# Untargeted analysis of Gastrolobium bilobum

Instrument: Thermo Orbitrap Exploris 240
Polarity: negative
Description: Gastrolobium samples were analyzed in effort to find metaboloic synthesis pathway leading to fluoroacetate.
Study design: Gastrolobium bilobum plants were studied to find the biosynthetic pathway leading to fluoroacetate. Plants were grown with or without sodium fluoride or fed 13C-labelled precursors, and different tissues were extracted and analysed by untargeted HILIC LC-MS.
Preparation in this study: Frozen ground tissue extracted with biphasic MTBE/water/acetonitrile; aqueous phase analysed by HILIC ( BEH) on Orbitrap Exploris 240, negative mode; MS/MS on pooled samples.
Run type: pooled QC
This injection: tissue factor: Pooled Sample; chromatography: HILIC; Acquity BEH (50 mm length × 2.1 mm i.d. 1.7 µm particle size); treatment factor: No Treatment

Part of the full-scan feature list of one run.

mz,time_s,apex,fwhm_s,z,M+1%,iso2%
279.1597,14,7.1e4,1,-,-,-
137.8919,14,6.9e4,3,-,-,-
371.2441,14,6.8e4,1,-,-,-
256.0409,14,4.6e5,1,-,-,-
241.1064,14,2.8e5,1,-,-,-
413.1583,14,2.3e5,1,-,-,-
135.8948,14,2.0e5,3,-,-,-
273.1708,14,1.9e5,2,-,-,-
240.1606,14,1.6e5,2,-,-,-
195.8109,14,1.3e5,2,-,-,-
314.0465,14,1.2e5,1,-,-,-
197.8080,14,1.2e5,2,-,-,-
199.8051,14,9.5e4,1,-,-,-
85.0295,14,7.1e4,2,-,-,-
190.8424,14,6.8e4,1,-,-,-
357.2285,14,5.3e4,2,-,-,-
188.1375,14,4.0e4,1,-,-,-
406.2081,14,3.4e5,1,-,-,-
99.0088,14,2.2e5,1,-,-,-
336.9991,14,2.1e5,1,-,-,-
254.9818,14,1.6e5,1,-,-,-
168.9634,14,1.3e5,1,-,-,-
293.1395,14,1.3e5,2,-,-,-
305.1721,14,9.3e4,2,-,-,-
111.0088,14,8.4e4,2,-,-,-
227.0578,14,1.7e5,3,-,-,-
315.1815,14,1.7e5,2,-,-,-
238.0721,14,1.1e5,2,-,-,-
195.0663,14,8.2e4,1,-,-,-
267.1241,14,5.8e4,1,-,-,-
255.0867,15,4.2e5,2,-,-,-
179.0350,15,3.3e5,2,-,-,-
131.0714,15,2.6e5,1,-,-,-
163.0401,15,2.3e5,1,-,-,-
301.1658,15,2.2e5,1,-,-,-
227.1290,15,2.0e5,2,-,-,-
283.1551,15,5.3e4,4,-,-,-
325.1295,15,4.7e5,1,-,-,-
306.0232,15,4.2e5,1,-,-,-
301.0906,15,4.2e5,2,-,-,-
308.0923,15,4.0e5,1,-,-,-
371.1714,15,3.4e5,1,-,-,-
165.0193,15,3.0e5,1,-,-,-
271.0823,15,2.6e5,1,-,-,-
201.0770,15,2.4e5,1,-,-,-
257.1396,15,2.3e5,1,-,-,-
243.1238,15,2.3e5,1,-,-,-
199.0976,15,2.1e5,1,-,-,-
297.0982,15,1.7e5,1,-,-,-
241.1446,15,1.5e5,2,-,-,-
271.1551,15,1.2e5,2,-,-,-
213.0768,15,1.2e5,3,-,-,-
87.0088,15,1.1e5,2,-,-,-
285.1345,15,8.2e4,2,-,-,-
283.1187,15,4.2e4,6,-,-,-
314.0131,15,2.7e5,1,-,-,-
283.0824,15,2.4e5,1,-,-,-
117.0194,15,2.0e5,1,-,-,-
200.1293,15,1.3e5,1,-,-,-
199.0613,15,1.3e5,2,-,-,-
72.9931,15,6.3e4,1,-,-,-
394.1731,15,3.3e5,1,-,-,-
196.0615,15,2.3e5,1,-,-,-
389.1248,15,1.2e5,2,-,-,-
255.8221,15,9.7e4,3,-,-,-
243.0091,16,3.0e5,1,-,-,-
278.0682,16,2.6e5,1,-,-,-
71.0138,16,2.4e5,1,-,-,-
197.8080,16,2.2e5,2,-,-,-
255.9317,16,8.4e4,1,-,-,-
199.8050,16,7.6e4,3,-,-,-
68.0142,16,5.7e4,6,-,-,-
187.8610,16,4.6e5,1,-,-,-
189.8580,16,3.0e5,1,-,-,-
132.8678,16,2.9e5,1,-,-,-
199.9813,16,1.7e5,1,-,-,-
245.8949,16,1.6e5,1,-,-,-
167.9318,16,1.2e5,1,-,-,-
216.8767,16,1.2e5,1,-,-,-
249.9219,16,8.5e4,3,-,-,-
162.8391,16,7.5e4,1,-,-,-
254.0153,16,7.1e4,1,-,-,-
207.9187,16,5.5e4,1,-,-,-
224.9087,16,5.0e4,1,-,-,-
363.8759,16,4.1e4,1,-,-,-
243.8993,16,4.2e5,1,-,-,-
124.9840,16,3.1e5,2,-,-,-
171.0121,16,1.6e5,1,-,-,-
183.0371,16,1.5e5,2,-,-,-
559.3122,16,1.3e5,1,-,-,-
299.9191,16,1.2e5,5,-,-,-
190.9285,16,1.1e5,2,-,-,-
257.8193,16,8.5e4,3,-,-,-
244.0440,16,6.6e4,2,-,-,-
304.0860,16,6.0e4,1,-,-,-
88.0040,16,5.4e4,3,-,-,-
167.8367,17,4.2e5,1,-,-,-
101.9337,17,3.8e5,1,-,-,-
134.8652,17,3.2e5,2,-,-,-
171.8315,17,2.7e5,1,-,-,-
194.8556,17,1.9e5,1,-,-,-
196.8531,17,1.5e5,1,-,-,-
136.8631,17,1.5e5,1,-,-,-
235.9536,17,1.0e5,2,-,-,-
161.8845,17,5.4e4,1,-,-,-
223.8724,17,5.4e4,1,-,-,-
120.0315,17,4.0e4,1,-,-,-
168.8363,17,3.8e4,2,-,-,-
157.8719,17,3.5e4,1,-,-,-
256.0411,17,3.3e4,1,-,-,-
159.8868,17,3.1e4,1,-,-,-
294.0572,17,3.0e4,2,-,-,-
119.9470,17,1.4e5,5,-,-,-
129.9758,17,1.2e5,5,-,-,-
155.8741,17,7.7e4,1,-,-,-
221.8746,17,7.2e4,1,-,-,-
216.0878,17,5.8e4,1,-,-,-
198.8506,17,5.2e4,1,-,-,-
247.9600,17,3.5e4,2,-,-,-
180.9731,17,3.5e4,4,-,-,-
104.9539,17,3.1e4,1,-,-,-
280.0312,17,9.3e4,1,-,-,-
213.8797,17,9.2e4,5,-,-,-
273.8911,17,3.3e4,3,-,-,-
113.0244,17,1.1e5,2,-,-,-
197.9631,17,9.9e4,5,-,-,-
155.8657,17,9.2e4,6,-,-,-
316.9094,17,9.1e4,6,-,-,-
329.1243,17,7.8e4,2,-,-,-
253.0121,17,6.1e4,1,-,-,-
164.0354,17,4.3e4,2,-,-,-
150.8896,17,4.2e4,2,-,-,-
273.0437,17,4.0e4,2,-,-,-
114.9340,17,3.9e4,3,-,-,-
219.8722,17,3.6e4,4,-,-,-
215.8769,17,3.6e4,3,-,-,-
217.8540,17,3.2e4,3,-,-,-
272.8830,17,3.1e4,3,-,-,-
229.9010,18,3.2e5,4,-,-,-
228.9941,18,2.6e5,9,-,-,-
201.9061,18,2.0e5,6,-,-,-
287.0230,18,1.3e5,2,-,-,-
216.8538,18,1.1e5,3,-,-,-
355.1583,18,7.4e4,3,-,-,-
160.9184,18,4.5e4,5,-,-,-
57.9757,18,4.2e4,5,-,-,-
314.8786,18,4.0e4,3,-,-,-
204.9247,18,3.7e4,5,-,-,-
208.9347,18,3.5e4,2,-,-,-
113.0607,18,2.9e4,3,-,-,-
153.8686,18,1.3e5,7,-,-,-
256.9759,18,1.3e5,2,-,-,-
200.8589,18,1.1e5,5,-,-,-
257.8568,18,4.3e4,5,-,-,-
262.9078,18,3.5e4,1,-,-,-
242.0283,18,3.3e4,3,-,-,-
201.8590,18,2.9e4,2,-,-,-
117.0557,18,3.8e5,2,-,-,-
312.8361,18,1.7e5,3,1,28,-
212.9108,18,1.3e5,3,-,-,-
157.9009,18,1.1e5,3,-,-,-
185.9112,18,1.1e5,4,-,-,-
274.9865,18,5.3e4,4,-,-,-
328.8102,18,5.1e4,3,-,-,-
185.0432,18,4.7e4,2,-,-,-
244.8487,18,4.7e4,3,-,-,-
121.9441,18,4.6e4,5,-,-,-
165.0226,18,4.1e4,3,-,-,-
202.8821,18,3.3e4,2,-,-,-
98.9391,18,3.0e5,5,-,-,-
216.9810,18,2.0e5,2,-,-,-
237.0616,18,1.5e5,2,-,-,-
207.0510,18,5.8e4,3,-,-,-
227.0329,18,5.6e4,1,-,-,-
230.9967,18,4.8e4,3,-,-,-
328.8499,18,3.5e4,3,-,-,-
217.9812,18,3.3e4,2,-,-,-
213.9111,18,3.1e4,2,-,-,-
119.9243,18,3.0e4,4,-,-,-
258.9915,19,3.1e5,2,1,13,-
219.0510,19,2.2e5,2,-,-,-
118.9242,19,1.5e5,5,-,-,-
97.0659,19,1.3e5,2,-,-,-
227.0541,19,1.1e5,2,-,-,-
348.9075,19,7.5e4,3,-,-,-
383.1897,19,7.5e4,3,1,33,-
102.9568,19,5.4e4,4,-,-,-
394.0564,19,4.6e4,2,-,-,-
283.9869,19,4.4e4,3,-,-,-
355.1435,19,3.9e4,2,-,-,-
213.9939,19,3.7e4,3,-,-,-
191.0561,19,2.9e4,2,-,-,-
137.0356,19,2.4e5,3,-,-,-
319.1664,19,1.5e5,2,-,-,-
382.1621,19,1.2e5,2,-,-,-
230.0282,19,1.1e5,3,-,-,-
273.0072,19,7.4e4,2,-,-,-
213.0384,19,4.9e4,3,-,-,-
327.1611,19,3.5e4,2,-,-,-
71.0138,19,3.1e5,2,-,-,-
